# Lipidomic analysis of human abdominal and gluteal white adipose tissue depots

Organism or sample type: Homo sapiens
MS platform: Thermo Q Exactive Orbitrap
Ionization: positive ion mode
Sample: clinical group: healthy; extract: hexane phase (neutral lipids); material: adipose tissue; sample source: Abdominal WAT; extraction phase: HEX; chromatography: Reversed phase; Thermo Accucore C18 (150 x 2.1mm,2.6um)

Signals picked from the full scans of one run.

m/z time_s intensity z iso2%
614.8203 1933 3.7e5 - -
698.2570 1933 3.5e5 - -
469.3305 1933 2.7e5 - -
685.4375 1933 2.6e5 1 -
750.7954 1933 2.5e5 - -
838.7508 1933 1.1e5 - -
625.8520 1933 9.0e4 - -
448.3514 1933 8.5e4 - -
514.8770 1933 8.1e4 - -
341.0945 1933 7.7e4 - -
452.3232 1936 7.9e5 - -
284.9109 1936 2.5e5 - -
286.9078 1936 8.6e4 - -
352.2473 1936 7.9e4 - -
429.2413 1939 7.2e5 1 -
354.8953 1939 4.1e5 - -
480.8421 1939 3.1e5 - -
369.8888 1939 2.2e5 - -
340.2939 1939 9.6e4 - -
486.3801 1939 7.8e4 - -
394.3028 1941 2.3e5 - -
888.7670 1941 1.9e5 - -
631.8107 1941 1.2e5 - -
416.3549 1941 9.2e4 - -
930.8495 1941 8.9e4 - -
521.3831 1944 2.8e5 - -
350.9880 1944 2.3e5 - -
385.1552 1944 1.7e5 - -
652.5533 1944 1.0e5 - -
470.3340 1944 9.2e4 - -
425.2160 1949 3.7e5 - -
505.8645 1949 2.9e5 - -
641.8395 1949 2.4e5 - -
569.4351 1949 1.9e5 - -
349.0609 1952 2.7e5 - -
573.8518 1952 2.7e5 - -
709.8269 1952 1.7e5 - -
777.8146 1952 1.7e5 - -
425.1355 1952 1.4e5 - -
304.3006 1955 1.7e6 1 -
326.3789 1955 1.6e6 1 -
488.8739 1955 1.4e6 - -
556.8616 1955 1.3e6 - -
624.8491 1955 1.0e6 - -
692.8366 1955 9.4e5 - -
760.8241 1955 7.4e5 - -
828.8115 1955 6.3e5 - -
259.1331 1955 5.6e5 - -
299.1110 1955 4.8e5 - -
490.8708 1955 4.8e5 - -
558.8585 1955 4.0e5 - -
332.3320 1955 3.5e5 - -
365.1063 1955 3.3e5 - -
626.8462 1955 3.2e5 - -
343.2960 1955 3.2e5 - -
694.8340 1955 3.0e5 - -
311.9298 1955 2.9e5 - -
340.3583 1955 2.9e5 - -
348.9910 1955 2.3e5 - -
830.8096 1955 2.2e5 - -
417.3465 1955 2.2e5 - -
342.3740 1955 1.9e5 - -
258.1367 1955 1.5e5 - -
319.2253 1955 1.2e5 - -
836.7352 1955 1.1e5 - -
913.7871 1955 9.5e4 - -
804.8462 1957 1.6e6 - -
736.8588 1957 1.5e6 - -
1110.7907 1957 1.4e6 - -
872.8337 1957 1.3e6 - -
447.9052 1957 1.1e6 - -
256.9626 1957 9.5e5 - -
940.8211 1957 9.4e5 - -
1178.7788 1957 9.3e5 - -
270.9783 1957 9.1e5 - -
515.8932 1957 8.9e5 - -
668.8718 1957 8.1e5 - -
273.1680 1957 7.0e5 - -
583.8808 1957 6.9e5 - -
451.2316 1957 6.9e5 1 -
423.2001 1957 6.6e5 1 -
651.8680 1957 6.5e5 - -
1008.8097 1957 6.4e5 - -
460.9255 1957 5.9e5 - -
379.9175 1957 5.9e5 - -
719.8558 1957 5.2e5 - -
787.8430 1957 5.0e5 - -
896.7995 1957 4.9e5 - -
474.9413 1957 4.5e5 - -
855.8302 1957 4.5e5 - -
964.7858 1957 3.9e5 - -
365.2781 1957 3.9e5 - -
542.9290 1957 3.6e5 - -
392.9378 1957 3.5e5 - -
732.8755 1957 3.3e5 - -
610.9164 1957 3.0e5 - -
406.9535 1957 2.9e5 - -
1032.7743 1957 2.9e5 - -
991.8049 1957 2.9e5 - -
800.8632 1957 2.7e5 - -
923.8169 1957 2.6e5 - -
678.9035 1957 2.6e5 - -
762.8215 1957 2.5e5 - -
304.1551 1957 2.2e5 - -
284.3319 1957 2.1e5 - -
746.8911 1957 2.1e5 - -
261.1111 1957 1.9e5 - -
479.2631 1957 1.7e5 - -
294.2412 1957 1.6e5 - -
457.2771 1957 1.5e5 - -
271.1893 1957 1.5e5 - -
315.1787 1957 1.4e5 - -
651.3367 1957 1.2e5 - -
623.3053 1957 1.1e5 - -
289.1786 1957 1.0e5 - -
446.8888 1960 1.3e6 - -
514.8766 1960 9.9e5 - -
378.9011 1960 9.5e5 - -
582.8640 1960 7.8e5 - -
650.8517 1960 6.5e5 - -
718.8390 1960 5.2e5 - -
786.8268 1960 5.0e5 - -
528.9132 1960 4.9e5 - -
596.9007 1960 4.6e5 - -
351.1001 1960 4.5e5 - -
854.8139 1960 4.0e5 - -
664.8882 1960 3.9e5 - -
880.8223 1960 3.7e5 - -
257.1368 1960 1.8e5 - -
317.1157 1960 1.7e5 - -
841.8172 1960 1.7e5 - -
807.8240 1960 1.7e5 - -
261.1315 1960 9.9e4 - -
300.8961 1962 1.5e6 - -
436.8717 1962 1.3e6 - -
368.8837 1962 1.2e6 - -
504.8595 1962 9.8e5 - -
572.8472 1962 8.4e5 - -
640.8348 1962 6.4e5 - -
708.8222 1962 5.3e5 - -
776.8094 1962 5.1e5 - -
844.7966 1962 3.3e5 - -
912.7842 1962 3.0e5 - -
980.7720 1962 2.3e5 - -
399.1792 1962 2.2e5 - -
1048.7592 1962 1.8e5 - -
340.9308 1962 1.8e5 - -
544.8962 1962 1.6e5 - -
452.8459 1962 1.4e5 - -
612.8834 1965 1.6e5 - -
680.8707 1965 1.1e5 - -
252.1603 1965 1.0e5 - -
860.7719 1965 8.2e4 - -
272.9452 1968 3.1e5 - -
748.8581 1968 9.3e4 - -
258.1110 1968 6.8e4 - -
549.4897 1968 5.7e4 - -
252.1239 1968 5.5e4 - -
442.8284 1971 2.4e5 - -
408.9207 1971 2.3e5 - -
510.8164 1971 1.9e5 - -
476.9087 1971 1.7e5 - -
578.8042 1971 1.7e5 - -
646.7902 1971 1.2e5 - -
714.7798 1971 1.2e5 - -
550.8533 1971 1.2e5 - -
655.8167 1971 8.3e4 - -
686.8276 1971 8.2e4 - -
618.8407 1971 7.8e4 - -
664.8223 1971 7.2e4 - -
620.7964 1971 6.0e4 - -
306.8527 1973 4.0e5 - -
374.8404 1973 2.7e5 - -
346.8896 1973 1.4e5 - -
414.8779 1973 1.4e5 - -
482.8656 1973 1.2e5 - -
254.1396 1973 1.2e5 - -
448.7849 1973 9.0e4 - -
647.2119 1973 8.5e4 - -
593.5461 1973 8.4e4 3 -
634.8184 1973 8.2e4 - -
702.8053 1973 7.7e4 - -
656.0168 1973 7.6e4 - -
682.4325 1973 7.4e4 - -
664.6214 1973 7.1e4 - -
682.2323 1973 7.0e4 - -
578.8706 1973 6.8e4 - -
629.4015 1973 6.8e4 - -
488.8223 1973 6.5e4 - -
673.6278 1973 6.4e4 - -
638.4064 1973 6.1e4 - -
699.8423 1973 5.9e4 - -
629.6003 1973 5.5e4 - -
837.2751 1973 5.5e4 - -
652.7484 1973 5.5e4 - -
826.7759 1973 5.4e4 - -
586.2083 1973 5.4e4 - -
284.8708 1976 3.1e5 - -
424.8983 1976 2.0e5 - -
492.8861 1976 1.3e5 - -
